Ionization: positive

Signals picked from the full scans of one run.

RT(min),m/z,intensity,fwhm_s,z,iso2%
9.22,270.282,2.8e3,4,-,-
9.25,338.340,2.7e3,25,-,-
9.26,229.139,4.7e3,4,-,-
9.26,220.023,4.4e3,13,1,-
9.28,217.107,4.9e3,3,-,-
9.31,229.142,5.3e3,9,-,-
9.45,361.237,2.8e3,15,-,-
9.46,429.373,1.4e4,3,1,5
9.50,209.204,1.5e4,3,-,-
9.50,284.296,1.1e4,2,-,-
9.50,332.335,1.0e4,2,-,-
9.50,338.346,8.0e3,2,-,-
9.50,280.099,6.4e3,2,-,-
9.50,393.214,6.0e3,2,-,-
9.50,310.314,5.4e3,1,-,-
9.50,366.375,4.8e3,2,-,-
9.50,318.931,2.9e3,3,-,-
9.51,413.264,3.4e3,12,-,-
9.52,229.139,6.3e3,4,-,-
9.52,217.107,7.7e3,9,-,-
9.54,229.142,6.3e3,9,-,-
9.55,166.103,5.0e3,22,-,-
9.56,531.407,1.4e4,3,-,-
9.56,220.023,4.8e3,17,-,-
9.57,533.397,2.5e3,3,-,-
9.62,220.026,4.5e3,2,-,-
9.63,217.104,7.1e3,2,-,-
9.71,220.023,4.4e3,10,-,-
9.77,413.262,2.8e3,2,-,-
9.85,413.268,2.8e3,4,-,-
9.86,444.337,2.9e3,3,-,-
9.89,416.364,3.0e3,4,1,-
9.89,811.600,3.0e3,20,-,-
9.89,137.107,3.2e3,146,-,-
9.90,832.580,5.6e3,25,-,-
9.90,806.565,2.8e3,30,-,-
9.91,125.084,1.7e4,149,-,-
9.91,109.076,4.6e3,172,-,-
9.92,123.091,1.0e4,146,-,-
9.92,217.104,7.9e3,16,-,-
10.00,406.263,2.5e3,67,-,-
10.00,312.330,8.8e3,2,-,-
10.00,141.001,6.4e3,1,-,-
10.00,310.311,5.1e3,2,-,-
10.00,167.994,4.7e3,1,-,-
10.00,382.318,3.4e3,1,-,-
10.00,375.212,2.9e3,3,-,-
10.00,225.200,2.5e3,1,-,-
10.01,234.040,1.6e4,151,-,-
10.01,217.107,8.6e3,6,-,-
10.01,810.596,7.5e3,35,-,-
10.01,236.073,4.2e3,44,-,-
10.01,361.233,4.2e3,47,-,-
10.01,413.265,3.5e3,11,-,-
10.01,229.142,8.4e3,37,-,-
10.03,166.107,5.5e3,38,-,-
10.04,229.139,7.2e3,8,-,-
10.07,236.070,3.6e3,2,-,-
10.08,220.026,5.1e3,3,-,-
10.14,217.107,8.1e3,6,-,-
10.16,518.494,3.6e3,4,1,11
10.16,558.483,4.2e3,4,1,-
10.17,788.614,2.5e3,17,-,-
10.18,809.583,7.3e3,16,-,-
10.18,725.554,3.0e3,49,-,-
10.20,787.601,5.4e3,16,-,-
10.20,808.580,1.7e4,16,-,-
10.21,786.598,1.4e4,16,-,-
10.22,429.373,1.4e4,4,-,-
10.22,430.378,9.2e3,4,1,-
10.22,220.023,4.5e3,3,-,-
10.23,217.104,8.2e3,6,-,-
10.23,444.330,3.1e3,9,-,-
10.23,761.588,5.7e3,12,-,-
10.40,444.329,2.7e3,15,-,-
10.40,217.104,7.7e3,6,-,-
10.41,110.071,5.5e3,179,-,-
10.42,229.139,6.2e3,4,-,-
10.45,217.104,7.6e3,3,-,-
10.45,444.337,2.5e3,2,-,-
10.48,220.023,4.3e3,14,1,-
10.48,312.153,2.5e3,4,1,-
10.50,284.297,1.4e4,2,-,-
10.50,338.346,8.1e3,3,1,-
10.50,141.002,7.3e3,1,-,-
10.50,310.313,6.3e3,2,-,-
10.50,280.100,6.0e3,3,-,-
10.50,167.995,4.7e3,2,-,-
10.50,370.356,4.3e3,5,-,-
10.50,318.928,2.5e3,1,-,-
10.51,138.102,6.0e3,144,-,-
10.51,150.102,5.3e3,16,-,-
10.51,274.273,3.3e3,4,-,-
10.51,111.091,9.2e3,82,1,-
10.52,756.551,2.5e3,2,-,-
10.53,97.076,4.9e3,5,-,-
10.53,756.540,2.8e3,2,-,-
10.57,437.195,3.7e3,4,1,-
10.57,185.115,6.1e3,80,-,-
10.57,437.188,3.7e3,4,-,-
10.58,217.107,1.1e4,6,-,-
10.58,254.138,3.9e3,3,-,-
10.58,338.346,3.1e3,2,-,-
10.58,669.416,1.8e4,3,1,-
10.58,361.233,1.3e4,3,-,-
10.58,121.966,1.2e4,2,-,-
10.58,359.240,1.0e4,3,-,-
10.58,166.107,8.7e3,16,-,-
10.58,236.073,8.5e3,6,-,-
10.58,326.875,5.1e3,3,-,-
10.58,123.963,4.9e3,2,-,-
10.58,100.112,4.9e3,9,-,-
10.58,301.075,4.6e3,3,-,-
10.58,149.931,4.0e3,2,-,-
10.58,425.213,2.8e3,3,-,-
10.58,204.124,2.8e3,4,-,-
10.58,62.930,2.7e3,2,-,-
10.58,447.905,2.7e3,2,-,-
10.58,337.104,2.5e3,3,1,-
10.59,158.964,1.7e4,3,-,-
10.59,165.112,1.7e4,2,-,-
10.59,713.447,8.2e3,3,-,-
10.59,148.087,8.0e3,3,-,-
10.59,189.114,4.8e3,7,-,-
10.59,191.129,2.8e3,6,-,-
10.59,177.113,2.8e3,12,-,-
10.59,858.585,1.1e4,2,-,-
10.59,523.854,4.2e3,3,-,-
10.60,743.550,1.7e4,1,-,-
10.60,816.582,1.3e4,2,1,-
10.60,818.597,1.2e4,2,-,-
10.60,830.561,1.1e4,2,-,-
10.60,309.090,7.7e3,2,-,-
10.60,828.538,7.1e3,2,-,-
10.60,856.576,4.4e3,2,-,-
10.60,494.808,1.8e4,2,-,-
10.60,748.524,1.7e4,2,-,-
10.60,791.558,1.7e4,2,2,-
10.60,842.520,1.6e4,1,1,-
10.60,860.613,1.2e4,2,-,-
10.60,785.069,8.3e3,1,-,-
10.60,257.939,7.9e3,3,-,-
10.60,784.865,6.7e3,1,-,-
10.60,828.551,6.0e3,3,-,-
10.60,784.063,6.0e3,2,-,-
10.60,199.952,5.5e3,2,-,-
10.60,868.527,5.2e3,1,-,-
10.60,216.950,5.0e3,2,-,-
10.60,820.609,4.3e3,2,-,-
10.61,689.556,1.8e4,2,1,-
10.61,426.317,1.7e4,2,2,-
10.61,822.514,1.7e4,3,-,-
10.61,381.742,1.6e4,2,2,-
10.61,773.615,1.6e4,2,-,-
10.61,425.782,1.5e4,2,-,-
10.61,463.742,1.5e4,2,-,-
10.61,750.039,1.5e4,1,-,-
10.61,198.940,1.5e4,2,-,-
10.61,386.759,1.3e4,2,-,-
10.61,395.758,1.3e4,2,2,-
10.61,364.258,1.3e4,2,-,-
10.61,797.622,1.3e4,1,-,-
10.61,383.787,1.3e4,2,-,-
10.61,404.786,1.2e4,2,-,-
10.61,776.553,1.2e4,2,-,-
10.61,701.537,1.2e4,2,-,-
10.61,702.540,1.2e4,2,-,-
10.61,394.749,1.1e4,2,2,-
10.61,753.543,1.1e4,2,-,-
10.61,393.276,1.1e4,1,-,-
10.61,405.784,1.0e4,2,-,-
10.61,362.761,1.0e4,1,-,-
10.61,422.228,9.8e3,2,2,-
10.61,692.560,9.8e3,2,-,-
10.61,777.552,9.6e3,1,-,-
10.61,805.077,9.3e3,1,-,-
10.61,806.080,9.0e3,1,-,-
10.61,772.057,8.9e3,2,1,-
10.61,594.484,8.9e3,2,-,-
10.61,723.047,8.5e3,1,-,-
10.61,385.278,8.5e3,2,-,-
10.61,331.843,8.4e3,11,-,-
10.61,339.220,8.0e3,2,-,-
10.61,461.801,7.7e3,1,-,-
10.61,490.813,7.7e3,3,-,-
10.61,822.637,7.4e3,2,-,-
10.61,717.585,7.4e3,1,-,-
10.61,377.740,6.9e3,2,-,-
10.61,736.586,6.5e3,2,-,-
10.61,369.743,6.5e3,3,-,-
10.61,416.780,6.4e3,2,-,-
10.61,456.759,6.3e3,2,-,-
10.61,529.722,6.3e3,1,-,-
10.61,450.732,6.2e3,3,-,-
10.61,794.073,5.9e3,1,-,-
10.61,744.054,5.7e3,1,-,-
10.61,346.258,5.7e3,2,-,-
10.61,423.229,5.3e3,2,-,-
10.61,264.268,5.2e3,2,-,-
10.61,473.735,5.0e3,2,-,-
10.61,363.272,4.9e3,2,-,-
10.61,464.347,4.8e3,2,-,-
10.61,404.254,4.7e3,2,-,-
10.61,476.748,4.7e3,2,-,-
10.61,532.377,4.6e3,2,-,-
10.61,802.515,4.5e3,2,-,-
10.61,788.039,4.5e3,2,-,-
10.61,526.288,3.5e3,2,-,-
10.61,577.519,1.8e4,3,1,-
10.61,378.757,1.1e4,2,-,-
10.61,143.981,1.1e4,3,-,-
10.61,477.754,9.1e3,2,-,-
10.61,476.313,9.0e3,2,-,-
10.61,336.219,6.9e3,3,-,-
10.61,360.848,6.5e3,2,-,-
10.61,928.497,6.5e3,1,-,-
10.61,485.739,6.3e3,2,-,-
10.61,382.747,6.2e3,2,-,-
10.61,625.513,5.1e3,2,-,-
10.61,549.488,4.4e3,3,-,-
10.61,502.501,4.1e3,1,-,-
10.61,599.497,3.7e3,3,-,-
10.61,609.524,3.4e3,2,-,-
10.61,433.806,3.0e3,10,-,-
10.61,462.820,2.5e3,3,-,-
10.62,406.748,1.4e4,2,-,-
10.62,421.227,1.3e4,3,2,-
10.62,605.550,1.1e4,3,-,-
10.62,472.734,1.0e4,3,2,-
10.62,337.181,9.7e3,2,-,-
10.62,420.762,9.6e3,2,-,-
10.62,370.246,8.9e3,3,2,-
10.62,299.890,7.4e3,4,-,-
10.62,378.209,6.8e3,2,-,-
10.62,471.731,6.6e3,2,2,-
10.62,481.227,5.6e3,2,-,-
10.62,434.303,4.9e3,3,2,-
10.62,803.496,4.8e3,2,-,-
10.62,583.506,3.9e3,3,-,-
10.62,494.242,3.7e3,3,-,-
10.62,359.167,2.7e3,2,-,-
10.62,247.891,1.7e4,2,-,-
10.62,248.900,1.3e4,16,-,-
10.62,335.167,1.0e4,3,-,-
10.62,419.754,5.3e3,2,-,-
10.62,393.741,4.6e3,2,-,-
10.62,306.892,4.5e3,6,-,-
10.62,286.892,4.4e3,3,-,-
10.62,429.215,3.6e3,2,-,-
10.62,376.821,3.3e3,3,-,-
10.62,202.895,3.0e3,14,-,-
10.63,100.957,1.3e4,5,-,-
10.63,246.864,1.0e4,3,-,-
10.63,955.421,6.2e3,2,-,-
10.63,231.898,6.0e3,3,-,-
10.63,135.992,5.6e3,3,-,-
10.63,480.723,4.7e3,3,-,-
10.63,480.225,4.3e3,2,-,-
10.63,466.215,4.0e3,3,2,-
10.63,173.930,3.8e3,17,-,-
10.63,285.895,3.5e3,4,-,-
10.63,327.201,3.3e3,3,-,-
10.63,217.107,3.2e3,3,-,-
10.63,467.714,2.8e3,2,-,-
10.63,197.915,2.7e3,3,-,-
10.63,943.400,1.4e4,2,-,-
10.63,124.957,1.4e4,5,-,-
10.63,369.350,1.3e4,4,1,-
10.63,167.985,6.6e3,4,-,-
10.63,254.915,6.6e3,3,-,-
10.63,155.974,6.3e3,7,-,-
10.63,941.392,6.3e3,1,-,-
10.63,163.098,6.2e3,6,-,-
10.63,279.859,5.5e3,3,-,-
10.63,363.788,4.8e3,8,-,-
10.63,213.888,4.8e3,2,-,-
10.63,971.417,4.3e3,1,-,-
10.63,189.113,4.0e3,3,-,-
10.63,359.818,3.4e3,3,-,-
10.63,946.404,3.3e3,1,-,-
10.63,285.892,3.2e3,4,-,-
10.63,94.967,2.8e3,3,-,-
10.64,138.994,1.7e4,4,-,-
10.64,133.927,1.1e4,3,-,-
10.64,303.881,8.0e3,1,-,-
10.64,225.911,8.0e3,4,-,-
10.64,127.967,7.5e3,3,-,-
10.64,231.141,4.9e3,5,-,-
10.64,238.943,4.2e3,4,-,-
10.64,523.857,3.1e3,6,-,-
10.64,295.868,2.9e3,3,-,-
10.64,150.995,2.7e3,2,-,-
10.64,276.895,1.8e4,20,-,-
10.64,90.507,1.7e4,6,-,-
10.64,247.894,1.7e4,9,-,-
10.64,126.970,1.3e4,3,-,-
10.64,261.891,9.4e3,5,-,-
10.64,91.505,6.9e3,6,-,-
10.64,99.513,6.2e3,6,-,-
10.64,108.961,5.7e3,5,-,-
10.64,186.956,5.5e3,6,-,-
10.64,156.988,4.7e3,2,-,-
10.64,149.081,4.3e3,6,-,-
10.64,282.914,3.4e3,2,-,-
10.64,72.938,3.4e3,18,-,-
10.64,127.458,3.3e3,6,-,-
10.64,117.959,3.3e3,6,-,-
10.64,245.914,3.1e3,8,-,-
10.64,296.860,3.1e3,4,-,-
10.64,201.976,2.9e3,5,-,-
10.64,252.975,2.5e3,3,-,-
10.65,125.083,8.4e3,7,-,-
10.65,90.009,6.3e3,6,-,-
10.65,243.922,4.9e3,13,-,-
10.65,294.861,4.4e3,5,-,-
10.65,195.992,3.6e3,8,-,-
10.65,175.536,2.9e3,8,-,-
10.65,227.945,2.6e3,2,-,-
10.66,247.167,1.4e4,5,-,-
10.66,165.113,6.2e3,5,-,-
10.66,136.463,5.2e3,7,-,-
10.66,223.987,3.7e3,6,-,-
10.66,184.985,3.5e3,4,-,-
10.66,204.968,2.6e3,5,-,-
10.66,81.522,1.7e4,8,-,-
10.66,68.994,1.2e4,8,-,-
10.66,115.978,1.1e4,10,-,-
10.66,278.894,8.0e3,7,-,-
10.66,149.956,5.8e3,7,-,-
10.66,88.510,2.6e3,11,-,-
10.66,189.963,2.5e3,2,-,-
10.67,275.888,1.5e4,4,-,-
10.67,98.513,1.1e4,13,-,-
10.67,61.008,5.0e3,9,-,-
10.67,167.549,2.9e3,17,-,-
10.67,273.951,6.7e3,1,-,-
10.67,215.927,4.5e3,13,-,-
10.68,118.066,8.6e3,8,1,-
10.68,262.919,2.7e3,8,-,-
10.68,392.815,1.1e4,8,-,-
10.68,73.532,2.8e3,8,-,-
10.69,288.920,9.8e3,11,-,-
10.69,388.842,3.2e3,15,-,-
10.69,347.817,1.6e4,14,-,-
10.69,236.939,6.3e3,4,-,-
10.69,244.946,4.7e3,12,-,-
10.69,82.014,3.9e3,13,-,-
10.69,191.939,3.7e3,3,-,-
10.70,112.957,1.4e4,14,-,-
10.70,176.971,1.2e4,15,-,-
10.70,239.966,1.2e4,8,-,-
10.70,237.907,5.2e3,6,-,-
10.70,56.967,2.8e3,13,-,-
10.70,304.893,2.7e3,21,-,-
10.71,167.013,1.7e4,19,-,-
10.71,372.868,3.9e3,11,-,-
10.71,325.870,2.8e3,12,1,25
10.71,272.933,6.1e3,8,-,-
10.71,298.879,2.5e3,18,-,-
10.72,297.875,6.6e3,11,-,-
10.72,148.976,5.9e3,14,-,-
10.72,154.004,3.3e3,6,-,-
10.72,315.879,2.5e3,10,-,-
10.72,208.943,1.6e4,15,1,-
10.72,184.002,8.3e3,13,-,-
10.72,236.939,5.6e3,2,-,-
10.74,226.955,3.3e3,15,-,-
10.74,165.047,2.6e3,24,-,-
10.79,175.535,2.5e3,16,-,-
10.80,302.925,4.0e3,27,-,-
10.81,272.926,3.9e3,6,-,-
10.81,231.898,3.4e3,3,-,-
10.82,318.899,5.8e3,21,-,-
10.83,246.861,4.5e3,2,-,-
10.83,199.976,3.1e3,22,-,-
10.83,236.939,5.2e3,3,-,-
10.83,261.895,3.7e3,7,-,-
10.84,155.992,5.5e3,16,-,-
10.84,152.995,4.3e3,35,-,-
10.84,259.895,1.2e4,26,-,-
10.85,234.946,3.2e3,8,-,-
10.85,320.829,2.7e3,24,-,-
10.89,272.933,3.2e3,4,-,-
10.89,285.892,2.6e3,2,-,-
10.89,231.901,3.2e3,4,-,-
10.90,295.880,2.7e3,36,-,-
10.90,243.922,2.6e3,16,-,-
10.91,218.974,5.2e3,21,-,-
10.91,334.870,5.0e3,19,-,-
10.91,166.470,2.5e3,25,-,-
10.92,246.864,4.0e3,5,-,-
10.92,236.939,4.9e3,9,-,-
10.93,336.909,4.5e3,36,-,-
10.93,290.945,2.5e3,17,-,-
10.94,257.975,3.3e3,2,-,-
10.96,279.910,2.8e3,14,-,-
10.96,278.935,2.8e3,10,-,-
10.97,234.949,3.5e3,7,-,-
10.97,323.879,3.0e3,32,-,-
10.97,145.956,2.6e3,17,-,-
